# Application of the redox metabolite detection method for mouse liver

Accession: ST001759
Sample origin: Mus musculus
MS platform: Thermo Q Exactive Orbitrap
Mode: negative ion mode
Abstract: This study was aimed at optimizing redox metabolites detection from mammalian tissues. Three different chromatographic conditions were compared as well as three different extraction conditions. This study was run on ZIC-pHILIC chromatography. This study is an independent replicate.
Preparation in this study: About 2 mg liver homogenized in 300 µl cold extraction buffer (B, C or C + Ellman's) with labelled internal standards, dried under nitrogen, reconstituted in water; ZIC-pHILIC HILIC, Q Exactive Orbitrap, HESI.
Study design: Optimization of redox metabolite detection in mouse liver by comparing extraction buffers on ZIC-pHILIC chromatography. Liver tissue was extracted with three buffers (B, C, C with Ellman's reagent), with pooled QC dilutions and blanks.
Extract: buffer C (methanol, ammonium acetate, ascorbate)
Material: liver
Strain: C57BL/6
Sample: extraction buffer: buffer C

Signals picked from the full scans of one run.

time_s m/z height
689 207.139 2.2e4
689 254.876 2.1e4
689 125.097 2.0e4
689 300.885 2.0e4
691 154.947 1.0e5
691 158.944 9.0e4
691 190.036 8.5e4
691 309.088 7.2e4
691 665.217 6.8e4
691 192.920 5.8e4
691 264.908 3.5e4
691 267.233 3.4e4
691 224.083 3.4e4
691 103.004 2.8e4
691 154.087 2.7e4
691 154.062 2.1e4
691 133.066 2.0e4
693 188.939 7.9e4
693 162.960 7.8e4
693 228.932 7.0e4
693 184.968 3.1e4
693 328.925 3.0e4
693 176.942 2.9e4
693 305.212 2.6e4
693 251.015 2.5e4
693 211.134 2.4e4
693 188.020 2.3e4
693 74.025 2.1e4
693 127.999 2.1e4
694 254.015 2.6e4
695 78.959 1.1e5
695 224.916 8.2e4
695 206.950 5.1e4
695 173.958 3.3e4
695 157.051 2.7e4
695 194.940 2.0e4
698 286.060 6.4e4
698 262.907 4.2e4
698 180.958 3.7e4
698 332.063 3.3e4
698 216.934 3.2e4
698 93.019 3.2e4
698 174.955 2.5e4
698 250.948 2.2e4
700 210.972 1.4e5
700 222.915 1.0e5
700 287.953 5.7e4
700 366.928 5.0e4
700 270.939 4.9e4
700 209.976 4.1e4
700 110.970 3.3e4
700 289.949 3.0e4
700 140.966 2.5e4
700 150.963 2.5e4
700 203.056 2.2e4
702 96.977 7.4e4
702 373.039 2.9e4
702 125.061 2.6e4
702 255.985 2.6e4
704 216.981 1.2e5
704 677.095 7.1e4
704 588.076 6.7e4
704 265.020 3.6e4
704 312.008 3.4e4
704 166.044 3.3e4
704 356.976 3.1e4
704 166.975 2.9e4
704 657.109 2.5e4
704 332.062 2.4e4
704 275.088 2.1e4
706 390.982 6.0e4
706 671.078 5.7e4
706 204.999 3.3e4
706 141.019 2.7e4
706 118.999 2.5e4
706 223.134 2.4e4
706 165.997 2.4e4
706 113.036 2.1e4
706 159.030 2.0e4
708 634.133 1.8e5
708 693.061 2.3e4
708 630.120 2.2e4
709 649.095 1.1e5
709 278.034 1.0e5
709 753.084 8.4e4
709 168.964 6.2e4
709 272.089 5.7e4
709 152.535 5.3e4
709 247.057 4.8e4
709 338.049 3.6e4
709 219.015 3.4e4
709 641.110 3.2e4
709 693.105 2.6e4
709 333.530 2.6e4
709 207.015 2.3e4
709 234.158 2.2e4
709 307.080 2.2e4
709 460.077 2.1e4
709 223.077 2.1e4
711 209.030 1.5e5
711 80.965 1.5e5
711 667.066 1.3e5
711 313.004 1.2e5
711 304.061 7.6e4
711 635.127 6.4e4
711 261.073 6.3e4
711 611.095 5.4e4
711 138.971 3.9e4
711 334.026 3.7e4
711 652.101 3.7e4
711 690.097 3.1e4
711 273.002 3.1e4
711 672.079 2.8e4
711 395.969 2.6e4
711 617.154 2.5e4
711 305.051 2.4e4
711 70.350 2.4e4
711 682.113 2.1e4
711 229.047 2.0e4
712 275.017 1.5e5
712 252.915 2.7e4
713 216.910 1.5e5
713 333.029 7.3e4
713 98.956 6.8e4
713 775.067 3.8e4
713 829.069 3.8e4
713 96.009 3.5e4
713 769.054 3.3e4
713 747.068 3.3e4
713 126.020 2.6e4
715 365.037 1.3e5
715 158.935 8.8e4
715 174.937 6.1e4
715 554.125 4.9e4
715 152.918 4.3e4
715 194.928 3.0e4
715 116.983 2.9e4
715 105.056 2.6e4
715 670.066 2.4e4
715 170.997 2.2e4
715 293.052 2.2e4
715 266.151 2.1e4
715 272.992 2.1e4
716 394.965 1.6e5
716 294.994 3.0e4
716 372.971 2.2e4
717 442.017 7.5e4
717 224.906 4.6e4
717 200.986 4.4e4
717 216.919 4.1e4
717 251.962 3.7e4
717 192.910 3.6e4
717 189.041 3.5e4
717 221.182 2.4e4
717 621.040 2.1e4
720 177.029 8.6e4
720 286.060 7.6e4
720 205.035 7.5e4
720 482.962 4.7e4
720 332.063 2.5e4
722 254.991 4.2e4
722 238.901 2.5e4
722 96.985 2.1e4
722 187.061 2.1e4
724 194.940 3.2e4
724 235.954 2.7e4
724 157.051 2.6e4
724 108.046 2.2e4
726 286.060 5.2e4
726 351.057 4.3e4
726 235.046 3.8e4
726 173.082 3.0e4
726 188.020 2.2e4
728 286.919 4.8e4
728 201.113 2.3e4
730 638.033 4.4e4
730 254.015 3.6e4
730 106.996 2.3e4
730 166.015 2.0e4
732 301.531 3.4e4
733 158.944 7.4e4
733 230.530 4.8e4
733 286.060 4.1e4
733 258.891 3.7e4
733 318.512 3.6e4
733 626.055 3.3e4
733 141.056 2.2e4
733 127.999 2.0e4
734 458.903 9.6e4
734 295.885 6.3e4
735 604.071 1.8e5
735 152.989 2.5e4
735 338.989 2.5e4
735 225.186 2.1e4
735 648.036 2.1e4
736 462.067 3.3e4
737 152.927 4.8e4
737 288.918 2.8e4
737 294.180 2.8e4
739 173.009 1.2e5
